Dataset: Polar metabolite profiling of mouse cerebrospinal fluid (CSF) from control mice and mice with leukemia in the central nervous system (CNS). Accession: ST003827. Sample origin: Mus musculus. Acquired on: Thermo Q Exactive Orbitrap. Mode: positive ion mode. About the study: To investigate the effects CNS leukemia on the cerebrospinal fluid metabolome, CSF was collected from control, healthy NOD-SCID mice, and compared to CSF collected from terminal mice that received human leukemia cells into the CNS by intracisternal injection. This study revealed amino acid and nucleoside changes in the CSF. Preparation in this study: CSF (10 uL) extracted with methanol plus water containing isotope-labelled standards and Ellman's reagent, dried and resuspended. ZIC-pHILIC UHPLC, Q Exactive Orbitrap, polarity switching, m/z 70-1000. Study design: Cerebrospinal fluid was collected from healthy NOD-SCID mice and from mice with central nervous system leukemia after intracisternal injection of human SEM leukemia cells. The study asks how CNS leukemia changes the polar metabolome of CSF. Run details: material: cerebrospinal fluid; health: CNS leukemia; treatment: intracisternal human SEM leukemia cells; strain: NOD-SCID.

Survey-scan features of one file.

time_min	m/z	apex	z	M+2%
8.79	107.065	3.0e6	-	-
8.82	90.055	4.9e7	-	-
8.82	125.076	1.7e7	-	-
8.82	266.086	4.9e6	1	-
8.82	144.982	4.8e6	-	-
8.82	132.117	4.0e6	-	-
8.82	709.071	4.0e6	-	-
8.82	446.052	3.3e6	-	-
8.82	499.056	3.2e6	-	-
8.82	340.046	3.0e6	-	-
8.82	260.076	2.8e6	-	-
8.82	497.059	2.8e6	-	-
8.84	114.066	1.3e7	-	-
8.84	132.071	1.3e7	-	-
8.84	310.112	1.2e7	1	-
8.84	713.065	9.5e6	1	86
8.84	711.068	8.3e6	1	-
8.84	110.071	7.4e6	-	-
8.84	274.091	6.8e6	1	-
8.84	717.059	4.3e6	-	-
8.84	255.144	4.0e6	1	-
8.84	132.118	3.8e6	-	-
8.84	338.049	3.1e6	-	-
8.84	444.056	2.8e6	-	-
8.84	115.050	2.6e6	-	-
8.87	132.077	2.0e9	1	-
8.87	133.080	8.2e7	1	1
8.87	165.088	7.5e7	-	-
8.87	156.077	5.8e7	1	-
8.87	133.074	1.8e7	1	-
8.87	118.079	1.2e7	-	-
8.87	292.102	6.7e6	1	7
8.87	332.095	6.3e6	-	-
8.87	164.084	3.5e6	-	-
8.87	146.980	2.6e6	-	-
8.89	90.055	5.8e7	1	-
8.89	258.109	3.5e7	1	-
8.89	159.076	3.5e6	-	-
8.89	197.055	2.9e6	-	-
8.89	132.086	2.7e6	-	-
8.92	441.162	4.6e7	1	3
8.92	111.055	6.0e6	-	-
8.92	132.035	3.8e6	-	-
8.92	154.097	3.7e6	-	-
8.92	132.085	3.2e6	-	-
8.95	233.076	6.7e7	1	1
8.95	215.066	1.1e7	1	-
8.97	203.102	1.2e7	-	-
8.97	282.118	4.9e6	-	-
8.97	296.097	3.3e6	1	-
8.97	173.092	3.2e6	-	-
8.97	245.113	2.9e6	-	-
9.00	222.097	8.6e6	1	-
9.00	129.066	6.8e6	-	-
9.00	94.062	3.4e6	-	-
9.00	358.114	2.5e6	-	-
9.03	336.089	2.0e7	1	4
9.03	194.066	1.4e7	1	-
9.03	238.092	1.2e7	-	-
9.05	268.102	1.3e7	1	-
9.05	333.085	7.4e6	1	-
9.05	208.081	7.4e6	1	-
9.05	217.129	3.8e6	-	-
9.05	166.071	2.6e6	-	-
9.05	242.065	2.4e6	-	-
9.08	247.092	1.9e7	1	-
9.08	224.076	9.0e6	1	5
9.08	408.113	3.7e6	1	-
9.08	173.055	3.5e6	-	-
9.11	102.055	2.0e7	-	-
9.11	162.076	1.6e7	-	-
9.11	126.055	5.9e6	1	-
9.16	101.071	8.6e6	-	-
9.16	157.170	2.7e6	-	-
9.16	130.044	2.6e6	-	-
9.21	146.081	5.0e6	-	-
9.21	111.092	4.6e6	-	-
9.21	169.097	2.6e6	1	-
9.24	147.071	4.5e6	-	-
9.24	130.046	3.6e6	-	-
9.24	130.055	3.1e6	-	-
9.26	147.076	6.2e8	1	1
9.26	130.050	4.8e8	1	-
9.26	74.096	3.4e7	-	-
9.26	84.044	2.6e7	1	-
9.26	171.076	2.5e7	1	-
9.26	101.071	1.1e7	1	-
9.26	148.073	4.8e6	-	-
9.29	190.118	2.5e6	-	-
9.32	147.081	3.2e6	-	-
9.32	130.054	2.5e6	-	-
9.34	74.096	3.3e7	-	-
9.34	126.022	1.8e7	1	6
9.34	236.076	2.6e6	-	-
9.45	74.096	3.9e7	-	-
9.45	261.144	3.9e6	1	-
9.50	180.086	2.3e7	1	1
9.50	144.065	1.6e7	1	-
9.53	162.076	8.8e7	1	1
9.53	106.050	1.1e7	-	-
9.53	83.060	5.5e6	-	-
9.53	347.071	4.6e6	1	-
9.53	191.066	4.0e6	1	-
9.56	263.087	2.6e7	1	2
9.56	227.113	1.4e7	1	-
9.58	245.076	2.5e6	1	-
9.61	256.092	8.1e6	1	-
9.61	190.071	6.0e6	1	-
9.61	257.076	3.7e6	1	-
9.61	233.076	2.4e6	-	-
9.69	250.091	4.8e6	1	-
9.69	294.081	4.4e6	1	-
9.69	238.099	3.8e6	-	-
9.72	203.102	3.5e6	-	-
9.74	384.114	7.6e6	1	-
9.77	198.051	4.2e6	1	-
9.80	74.096	3.7e7	-	-
9.85	176.103	1.6e7	1	-
9.85	159.076	1.4e7	1	-
9.87	154.074	1.1e7	-	-
9.87	136.063	2.9e6	-	-
9.95	241.129	2.6e7	1	-
9.95	156.077	2.5e7	1	-
9.95	136.060	1.8e7	1	-
9.98	184.073	3.6e7	1	-
9.98	328.123	6.4e6	-	-
10.03	321.092	4.5e6	1	-
10.06	508.072	9.3e6	1	10
10.06	505.068	4.2e6	1	11
10.06	419.081	2.7e6	1	-
10.09	277.055	1.3e7	1	2
10.14	74.096	3.4e7	-	-
10.14	232.129	1.2e7	1	-
10.14	200.055	8.7e6	1	-
10.14	293.097	7.4e6	1	-
10.14	322.112	5.5e6	-	-
10.14	111.092	4.6e6	1	-
10.19	205.082	1.2e7	1	-
10.25	166.071	3.1e8	1	1
10.25	120.065	1.3e7	1	-
10.27	212.043	3.6e7	1	1
10.30	276.118	1.8e7	1	4
10.35	220.081	2.9e6	1	-
10.38	224.076	6.4e6	1	-
10.46	210.060	8.4e6	1	-
10.46	191.066	7.4e6	-	-
10.49	148.060	3.2e7	1	-
10.49	192.050	5.2e6	1	-
10.49	254.086	5.2e6	1	-
10.51	318.081	1.3e7	1	2
10.51	231.097	4.0e6	1	-
10.51	231.011	3.3e6	-	-
10.51	294.081	2.7e6	-	-
10.54	266.086	5.2e6	1	-
10.54	112.039	4.1e6	1	-
10.54	278.086	4.0e6	1	-
10.54	131.034	2.9e6	-	-
10.56	102.055	2.0e7	-	-
10.56	249.045	4.9e6	-	-
10.56	284.097	3.0e6	1	-
10.64	204.050	5.1e6	1	-
10.67	230.065	6.0e7	1	1
10.67	74.096	3.7e7	-	-
10.67	184.108	5.1e6	-	-
10.67	233.149	4.6e6	1	-
10.67	165.087	2.9e6	-	-
10.67	142.026	2.7e6	-	-
10.70	314.107	8.8e6	1	3
10.83	165.087	1.2e7	-	-
10.83	231.097	4.0e6	-	-
10.83	132.077	4.0e6	-	-
10.83	249.107	2.7e6	-	-
10.88	233.113	4.9e6	1	-
10.91	199.107	2.5e6	1	-
11.02	363.102	4.7e6	1	-
11.02	318.092	3.0e6	1	-
11.04	203.150	8.2e6	1	-
11.04	246.060	3.0e6	1	-
11.04	261.071	2.5e6	1	-
11.07	340.086	2.7e6	-	-
11.07	358.133	2.4e6	1	-
11.10	330.102	5.0e6	1	-
11.10	335.058	2.6e6	1	-
11.12	308.097	3.1e6	1	-
11.12	226.055	2.6e6	-	-
11.15	314.107	7.9e6	1	-
11.18	74.096	2.2e7	-	-
11.18	210.060	1.3e7	1	-
11.20	180.086	2.1e7	1	-
11.20	162.076	2.0e7	-	-
11.20	365.082	7.3e6	1	-
11.20	275.039	5.8e6	1	-
11.20	191.066	2.6e6	-	-
11.31	368.118	2.5e6	1	-
11.33	74.096	2.8e7	-	-
11.39	251.087	4.7e6	1	-
11.55	206.066	8.8e6	1	-
11.60	236.076	2.1e7	1	2
11.63	101.071	6.4e6	-	-
11.71	74.096	3.0e7	-	-
